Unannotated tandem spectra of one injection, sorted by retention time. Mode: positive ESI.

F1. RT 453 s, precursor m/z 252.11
x <- c(56.0496, 59.0494, 83.0853, 104.0704, 107.0853, 109.1010, 111.0437, 111.0802, 113.0595, 119.0856, 121.1010, 123.0415, 123.0801, 123.1163, 125.0962, 128.0703, 133.1011, 135.0802, 135.1167, 137.0961, 146.0806, 148.0772, 155.1062, 159.1166, 175.1479, 177.1272, 193.1221, 193.1589, 195.1018, 204.1026, 210.0264, 210.9679, 211.9763, 217.1580, 233.1306, 235.1687)
h <- c(93, 338, 80, 999, 158, 227, 87, 132, 177, 91, 183, 170, 339, 148, 157, 200, 154, 92, 87, 192, 584, 379, 142, 84, 233, 84, 152, 235, 179, 335, 157, 91, 361, 355, 168, 160)

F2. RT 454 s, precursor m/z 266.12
x <- c(73.0284, 83.0489, 89.0595, 95.0854, 104.0704, 107.0489, 109.1010, 113.0596, 119.0853, 121.1007, 123.0801, 123.1163, 125.0595, 125.0959, 127.1121, 132.0657, 134.0808, 144.0631, 164.0499, 165.9802, 169.0851, 182.0115, 196.0119, 198.0070, 200.0224, 200.0761, 201.0798, 206.0337, 207.0188, 209.1168, 219.0924, 220.0762, 224.0071, 225.0090, 226.0013, 249.1848)
h <- c(204, 101, 297, 112, 320, 312, 255, 101, 101, 220, 330, 104, 95, 98, 202, 246, 132, 273, 665, 92, 99, 124, 294, 718, 300, 104, 94, 264, 372, 103, 341, 107, 400, 120, 999, 136)

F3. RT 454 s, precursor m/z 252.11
x <- c(59.0493, 95.0854, 97.0648, 104.0705, 107.0852, 109.1011, 111.0439, 111.0803, 113.0597, 119.0850, 121.1010, 123.0414, 123.0802, 125.0958, 128.0705, 133.1009, 137.0959, 146.0811, 148.0774, 155.1066, 159.1165, 162.9480, 175.1118, 175.1482, 177.1273, 193.0836, 193.1587, 195.1014, 195.1380, 204.1036, 210.9665, 211.9771, 217.1582, 233.1291, 235.1329, 235.1700)
h <- c(527, 263, 164, 999, 327, 262, 195, 219, 272, 188, 232, 251, 421, 449, 196, 286, 248, 584, 341, 194, 235, 102, 177, 271, 265, 144, 406, 169, 188, 401, 110, 526, 585, 168, 156, 375)

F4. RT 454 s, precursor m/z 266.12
x <- c(57.0700, 59.0492, 69.0699, 89.0594, 95.0855, 100.0756, 104.0704, 107.0489, 109.0647, 109.1010, 111.0439, 113.0596, 119.0856, 121.1012, 122.0812, 123.0802, 132.0653, 133.0860, 134.0813, 144.0632, 164.0492, 165.9805, 169.0856, 182.0600, 196.0109, 198.0073, 198.0252, 200.0225, 200.0763, 206.0329, 207.0196, 209.1169, 219.0910, 224.0064, 226.0012, 249.1848)
h <- c(82, 86, 92, 264, 87, 180, 293, 272, 100, 207, 84, 217, 78, 248, 182, 372, 262, 111, 188, 102, 608, 80, 176, 81, 306, 576, 86, 260, 90, 198, 325, 85, 315, 286, 999, 87)

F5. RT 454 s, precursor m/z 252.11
x <- c(59.0494, 83.0852, 104.0704, 107.0851, 109.1011, 111.0441, 111.0804, 113.0594, 119.0852, 121.1010, 123.0416, 123.0800, 123.1166, 125.0959, 128.0702, 133.1009, 135.1167, 137.0960, 146.0810, 147.1165, 148.0772, 149.1323, 155.1069, 159.1162, 162.9478, 175.1111, 175.1481, 177.1272, 193.1588, 195.1004, 204.1034, 211.9765, 217.1582, 233.1315, 233.1530, 235.1688)
h <- c(300, 89, 999, 250, 208, 144, 144, 181, 162, 200, 155, 310, 182, 385, 89, 201, 86, 205, 552, 158, 358, 92, 173, 261, 91, 156, 216, 212, 347, 156, 348, 460, 653, 86, 86, 352)

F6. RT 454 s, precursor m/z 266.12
x <- c(57.0698, 73.0284, 89.0595, 95.0854, 97.0648, 99.0437, 100.0755, 104.0705, 107.0489, 109.0648, 109.1010, 111.0441, 113.0598, 121.1010, 123.0422, 123.0801, 132.0654, 133.0856, 134.0815, 144.0628, 161.1321, 164.0493, 169.0855, 182.0601, 196.0106, 198.0068, 198.0252, 200.0227, 200.0771, 206.0335, 207.0185, 209.1171, 219.0914, 224.0054, 225.0089, 226.0010)
h <- c(118, 130, 388, 141, 115, 119, 137, 380, 306, 129, 343, 114, 147, 153, 116, 420, 129, 146, 125, 319, 158, 651, 144, 131, 478, 756, 182, 272, 147, 143, 450, 150, 468, 542, 315, 999)

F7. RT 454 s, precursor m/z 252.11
x <- c(56.0496, 59.0492, 83.0854, 95.0855, 97.0646, 104.0705, 107.0853, 109.1010, 113.0594, 121.1010, 123.0415, 123.0798, 125.0960, 128.0702, 133.1013, 135.0800, 135.1164, 137.0959, 146.0811, 148.0773, 159.1166, 162.9478, 167.0553, 175.1118, 175.1478, 177.1274, 193.0844, 193.1217, 193.1586, 195.1006, 204.1043, 210.0262, 211.9772, 217.1581, 233.1312, 235.1688)
h <- c(69, 216, 79, 74, 69, 999, 188, 147, 171, 77, 171, 290, 208, 218, 155, 152, 80, 203, 536, 360, 150, 77, 75, 135, 229, 190, 155, 114, 248, 162, 245, 154, 291, 334, 118, 204)

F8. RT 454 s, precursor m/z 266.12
x <- c(57.0337, 73.0284, 89.0595, 95.0853, 100.0755, 101.0593, 104.0705, 107.0850, 109.1013, 121.1009, 122.0809, 123.0421, 123.0802, 123.1164, 127.1117, 132.0654, 133.0859, 134.0812, 144.0631, 145.1013, 163.9847, 164.0490, 165.9809, 169.0858, 196.0108, 198.0068, 198.0264, 200.0228, 200.0762, 206.0332, 207.0199, 209.1177, 219.0923, 224.0052, 225.0086, 226.0009)
h <- c(94, 92, 245, 97, 260, 107, 243, 93, 247, 218, 212, 104, 455, 137, 97, 244, 120, 117, 135, 130, 106, 480, 109, 129, 430, 612, 221, 310, 92, 128, 419, 93, 342, 436, 127, 999)

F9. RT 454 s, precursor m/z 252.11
x <- c(56.0497, 59.0493, 83.0854, 100.0754, 104.0704, 107.0854, 109.1011, 111.0442, 113.0596, 119.0856, 121.1008, 123.0417, 123.0803, 125.0962, 128.0702, 133.1012, 135.0802, 135.1168, 137.0577, 137.0962, 146.0808, 147.1168, 148.0770, 155.1063, 159.1166, 162.9482, 175.1479, 177.1269, 193.1590, 195.1012, 204.1038, 210.0263, 211.9771, 217.1578, 233.1532, 235.1698)
h <- c(149, 363, 78, 80, 999, 279, 95, 81, 157, 178, 146, 165, 247, 266, 178, 88, 145, 88, 94, 173, 560, 87, 399, 81, 81, 152, 263, 143, 182, 161, 294, 158, 455, 462, 75, 181)

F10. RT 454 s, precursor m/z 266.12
x <- c(57.0701, 59.0492, 73.0283, 89.0595, 95.0856, 100.0755, 104.0704, 107.0486, 109.1011, 119.0855, 121.1011, 122.0812, 123.0804, 125.0957, 127.1112, 132.0655, 133.0856, 134.0808, 144.0633, 164.0493, 165.9806, 169.0854, 196.0117, 198.0068, 198.0270, 200.0222, 200.0774, 206.0334, 207.0190, 209.0785, 209.1173, 219.0914, 224.0063, 225.0078, 226.0010, 249.1484)
h <- c(81, 88, 111, 300, 83, 122, 111, 89, 218, 77, 126, 202, 231, 85, 93, 121, 102, 190, 119, 515, 92, 220, 374, 508, 237, 334, 78, 104, 280, 80, 93, 200, 543, 115, 999, 95)

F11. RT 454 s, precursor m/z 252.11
x <- c(59.0492, 95.0854, 97.0648, 104.0705, 107.0853, 109.1011, 111.0441, 111.0801, 113.0595, 119.0855, 121.1011, 123.0413, 123.0803, 125.0962, 128.0706, 133.1011, 135.0802, 135.1164, 137.0960, 146.0810, 148.0771, 159.1169, 175.1116, 175.1482, 177.1273, 180.9587, 189.1644, 193.0852, 193.1587, 195.1001, 204.1034, 210.9684, 211.9764, 217.1587, 233.1313, 235.1687)
h <- c(235, 180, 84, 999, 225, 192, 94, 159, 165, 184, 204, 94, 317, 292, 175, 169, 219, 162, 160, 598, 355, 154, 181, 207, 213, 82, 83, 207, 240, 173, 386, 146, 418, 498, 180, 184)

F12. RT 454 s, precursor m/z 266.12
x <- c(57.0701, 73.0283, 89.0596, 95.0854, 100.0756, 104.0705, 109.1015, 113.0599, 119.0853, 121.1010, 122.0810, 123.0804, 125.0590, 132.0652, 133.0854, 133.1009, 134.0809, 144.0630, 164.0497, 165.9805, 169.0852, 196.0109, 197.0148, 198.0067, 198.0251, 200.0224, 206.0327, 207.0190, 207.1366, 209.0786, 209.1174, 219.0919, 224.0063, 225.0084, 226.0006, 249.1484)
h <- c(124, 142, 140, 121, 322, 284, 197, 206, 96, 275, 446, 405, 100, 310, 146, 103, 271, 107, 567, 122, 128, 478, 98, 702, 183, 307, 279, 350, 107, 99, 216, 390, 617, 99, 999, 113)

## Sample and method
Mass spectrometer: Dionex UltiMate 3000 RSLC System (Thermo)
Sample: run type: blank
Data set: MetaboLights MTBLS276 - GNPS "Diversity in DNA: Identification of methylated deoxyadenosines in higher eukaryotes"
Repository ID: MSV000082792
